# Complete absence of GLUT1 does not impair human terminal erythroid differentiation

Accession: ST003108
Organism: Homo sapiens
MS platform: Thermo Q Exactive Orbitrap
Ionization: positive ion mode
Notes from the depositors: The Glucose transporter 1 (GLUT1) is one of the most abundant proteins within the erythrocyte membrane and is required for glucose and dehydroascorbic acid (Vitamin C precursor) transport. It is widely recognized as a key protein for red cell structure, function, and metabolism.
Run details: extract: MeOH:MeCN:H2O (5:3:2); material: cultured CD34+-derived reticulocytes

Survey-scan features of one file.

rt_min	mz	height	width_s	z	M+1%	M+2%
0.68	397.9879	8.6e4	5	-	-	-
0.68	234.0248	7.6e4	8	-	-	-
0.68	247.1662	7.5e4	1	-	-	-
0.68	418.1037	7.3e4	2	-	-	-
0.68	268.9456	5.1e4	3	-	-	-
0.68	261.0367	2.8e5	4	-	-	-
0.68	391.2836	1.6e5	65	-	-	-
0.68	173.0209	1.4e5	6	-	-	-
0.68	171.1490	1.3e5	79	-	-	-
0.68	283.0185	1.2e5	7	-	-	-
0.68	180.0864	9.5e4	13	-	-	-
0.68	100.9889	7.6e4	5	-	-	-
0.69	174.8958	2.9e5	7	-	-	-
0.69	199.1803	4.8e4	6	-	-	-
0.69	79.0219	6.0e4	8	-	-	-
0.69	216.9846	5.7e4	7	-	-	-
0.69	298.9924	4.9e4	4	-	-	-
0.71	230.9428	8.3e4	7	-	-	-
0.71	124.9376	6.2e4	7	-	-	-
0.71	253.0078	4.0e4	4	-	-	-
0.71	270.8098	3.6e4	2	-	-	-
0.71	258.9798	3.1e4	3	-	-	-
0.71	303.0471	2.7e4	3	-	-	-
0.71	124.0394	2.4e4	59	-	-	-
0.71	130.1420	2.3e4	4	-	-	-
0.71	379.2116	1.3e5	5	-	-	-
0.71	278.8804	1.3e5	6	-	-	-
0.71	262.9064	1.2e5	5	-	-	-
0.71	135.0028	1.2e5	3	-	-	-
0.71	182.9019	1.0e5	7	-	-	-
0.71	214.9690	9.8e4	7	-	-	-
0.71	294.8543	6.7e4	4	-	-	-
0.71	296.8208	6.5e4	3	-	-	-
0.71	150.1124	6.2e4	6	-	-	-
0.71	300.8623	6.1e4	4	-	-	-
0.71	316.8363	5.5e4	4	-	-	-
0.71	284.8880	4.5e4	3	-	-	-
0.71	314.7917	4.4e4	3	-	-	-
0.71	379.0013	4.1e4	2	-	-	-
0.71	147.1684	4.1e4	3	-	-	-
